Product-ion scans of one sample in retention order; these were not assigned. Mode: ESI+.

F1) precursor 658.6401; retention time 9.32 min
> 20 % | 640.6284 658.6433
5–20 % | 360.3495
≤ 5 % | 369.3532

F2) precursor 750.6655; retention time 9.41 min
> 20 % | 750.6668
5–20 % | 88.1131 453.3931 491.4106 561.4886 575.5050
≤ 5 % | 451.3787 465.3889 477.3957 479.4120 493.4257 505.4308 507.4430 519.4416 533.4573 547.4706 549.4865 589.5179

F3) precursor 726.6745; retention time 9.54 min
> 20 % | 88.1119 453.3900 467.4037 481.4222 495.4448 509.4516 537.4828
5–20 % | 327.3278 335.1172 439.3787 441.4034 523.4629 523.4972 667.4833 685.4510 709.5146
≤ 5 % | 481.4647 495.4157

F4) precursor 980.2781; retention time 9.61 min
> 20 % | 980.2766
5–20 % | 281.0512 355.0699 429.0887 503.1070
≤ 5 % | 147.0651 207.0320 221.0838 266.9980 295.1031 341.0178 369.1221 415.0369 725.1660 963.2473 977.1422

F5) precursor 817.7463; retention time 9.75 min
> 20 % | 517.4240 518.4301 519.4402 520.4456 521.4571 522.4612 544.4446 546.4623 572.4766 574.4920 599.5055 600.5095 602.5214 800.6866
5–20 % | 543.4373 545.4572 571.4707 782.6683

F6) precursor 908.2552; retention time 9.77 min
> 20 % | 908.2552
5–20 % | 429.0887
≤ 5 % | 59.0630 221.0838 281.0578 283.0554 341.0198 343.0197 355.0689 356.0685 357.0593 430.0929 431.0818 431.0993 577.5197 848.6763 891.2145 904.9481

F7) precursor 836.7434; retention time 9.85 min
> 20 % | 577.5179 836.7495
5–20 % | 88.1124 549.4878 551.5046
≤ 5 % | 184.0723 523.4727 563.4669 575.5109 579.5210 605.5480 819.7089

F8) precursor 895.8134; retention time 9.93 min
> 20 % | 574.4924 596.4757 597.4880 598.4907 599.5037 600.5063 602.5213 878.7324
5–20 % | 261.2206 337.2739 548.4755 573.4879 595.4717 601.5189 624.5059 650.5217 860.7202 892.8936

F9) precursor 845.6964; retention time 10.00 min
> 20 % | 545.4562 546.4594 547.4716 548.4742 549.4875 550.4911 571.4708 572.4753 573.4872 574.4899 576.5064 599.5035 600.5064 828.7162
5–20 % | 261.2217 575.5034 602.5214 810.7089

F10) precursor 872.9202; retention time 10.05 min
> 20 % | 573.4851 574.4911 575.4959 576.5067 577.5101 598.4917 599.4959 600.5066 601.5110 855.7361
5–20 % | 261.2202 262.2247 572.4771 597.4885 602.5225 603.5248 837.7264 869.9788

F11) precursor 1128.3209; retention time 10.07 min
> 20 % | 1128.3180
5–20 % | 355.0698 429.0886
≤ 5 % | 147.0642 207.0318 221.0835 281.0505 295.1017 341.0192 369.1229 415.0382 489.0552 503.1082 577.1263 651.1454 1111.2776

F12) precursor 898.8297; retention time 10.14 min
> 20 % | 575.5017 576.5085 577.5122 598.4932 599.4991 600.5084 601.5141 602.5247 603.5276 625.5122 881.7541
5–20 % | 550.4912 597.4886 624.5065 626.5208 627.5276 863.7430 895.9169

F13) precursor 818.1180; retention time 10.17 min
> 20 % | 184.0679 518.5477 521.4710 575.4989 579.5308 800.7654

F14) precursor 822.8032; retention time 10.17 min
> 20 % | 522.4605 523.4678 524.4761 525.4789 547.4715 548.4759 549.4796 550.4925 551.4942 576.5073 577.5107
5–20 % | 521.4546 575.5038 578.5197 579.5227 604.5372 605.5419 805.7220

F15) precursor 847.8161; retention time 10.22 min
> 20 % | 547.4736 548.4766 549.4885 550.4913 552.5082 573.4890 574.4922 575.5042 576.5070 601.5200 602.5238 830.7344
5–20 % | 551.5043 577.5187 578.5231 604.5383 812.7229 845.0534

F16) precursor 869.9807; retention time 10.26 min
> 20 % | 264.2697 265.2686 266.2784 547.4750 570.5508 573.4963 575.4787 588.5997 599.4891 852.7188 852.7615 855.7404
5–20 % | 589.6276 596.4949 596.5261 782.5667 782.5867 810.6099

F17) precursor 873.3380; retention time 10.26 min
> 20 % | 573.4867 575.5003 576.5044 577.5164 599.5010 600.5058 855.7428 856.7454
5–20 % | 263.2364 574.4905 578.5209 601.5174 602.5205 838.7355
≤ 5 % | 261.2209 313.2731 837.7311

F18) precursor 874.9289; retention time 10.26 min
> 20 % | 574.4914 575.4982 576.5053 577.5086 578.5211 579.5244 599.5034 600.5062 601.5090 602.5221 603.5243 857.7501
5–20 % | 261.2209 263.2356 573.4875 839.7398 871.9872
≤ 5 % | 264.2402

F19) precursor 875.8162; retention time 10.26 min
> 20 % | 575.4984 576.5059 577.5113 578.5150 579.5261 580.5302 600.5072 601.5113 602.5154 858.7566
5–20 % | 574.4916 599.5004 603.5256 604.5298 840.7457 872.9894
≤ 5 % | 573.4871 857.7534

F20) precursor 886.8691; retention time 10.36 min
> 20 % | 587.5034 589.5181 599.5035 601.5187 869.7605
5–20 % | 575.5029 591.5334 603.5347 613.5186 851.7500
≤ 5 % | 263.2362 563.5035 573.4852 615.5323 627.5334 868.8439 883.9579

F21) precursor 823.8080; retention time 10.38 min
> 20 % | 523.4722 524.4757 549.4884 550.4910 552.5078 577.5195 578.5233
5–20 % | 522.4577 551.5034 606.5555
≤ 5 % | 521.4545 806.7289

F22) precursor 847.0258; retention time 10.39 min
> 20 % | 547.4717 549.4889 551.5038 573.4888 575.5059 601.5185
5–20 % | 577.5143 579.5457 603.5417 829.7143 829.8086
≤ 5 % | 263.2333 545.4445 603.5128 618.6024 811.7054 827.7073 829.7498

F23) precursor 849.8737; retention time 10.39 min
> 20 % | 549.4878 550.4907 551.5027 552.5060 575.5029 576.5065 577.5184 578.5209 604.5391
5–20 % | 548.4765 603.5360 832.7505
≤ 5 % | 239.2367 263.2370 313.2742 547.4721 814.7415 847.0662

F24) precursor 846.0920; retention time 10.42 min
> 20 % | 184.0705 264.2614 265.2834 537.4862 548.4697 549.4850 551.4917 551.5116 573.4847 575.4823 575.5106 600.5439 601.5117 758.5397 758.5825 828.7125
5–20 % | 828.7574 828.7818

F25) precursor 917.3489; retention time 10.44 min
> 20 % | 612.8853 613.8920 917.3474
5–20 % | 611.8804 614.8965

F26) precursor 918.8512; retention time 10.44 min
> 20 % | 613.8923 614.8974
5–20 % | 612.8873 918.8516
≤ 5 % | 615.9016

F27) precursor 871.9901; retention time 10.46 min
> 20 % | 549.4909 573.4666 573.4995 574.4835 575.5067 576.5109 577.5272 598.4756 598.5027 598.5940 599.4963 600.5093 854.7190 854.7543
5–20 % | 337.2787 784.5797 853.8099 855.7328

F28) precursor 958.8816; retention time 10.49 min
> 20 % | 958.8727
5–20 % | 102.1282
≤ 5 % | 74.0983 88.1125

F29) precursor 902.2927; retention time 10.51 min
> 20 % | 600.5080 601.5193 602.5231 603.5335 604.5383 884.7816
5–20 % | 577.5187 578.5237 599.5041 605.5455 606.5531 627.5364 628.5389 866.7701 885.7838
≤ 5 % | 576.5056 629.5383

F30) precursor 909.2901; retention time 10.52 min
> 20 % | 905.7642 909.2971
5–20 % | 102.1286 605.8290 605.8488 606.8466 606.8672 607.8493 608.8705 609.8828 625.5164 626.6005 627.5365 891.7817 905.7449 905.8189 905.9596
≤ 5 % | 607.8743

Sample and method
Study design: Serum from people with fatty liver disease (NAFLD/NASH) was collected at baseline and after 1 and 12 months of subcutaneous leptin treatment. The study asks how the serum metabolome changes during leptin administration.
Run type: pooled QC
Method: positive mode QTOF
Data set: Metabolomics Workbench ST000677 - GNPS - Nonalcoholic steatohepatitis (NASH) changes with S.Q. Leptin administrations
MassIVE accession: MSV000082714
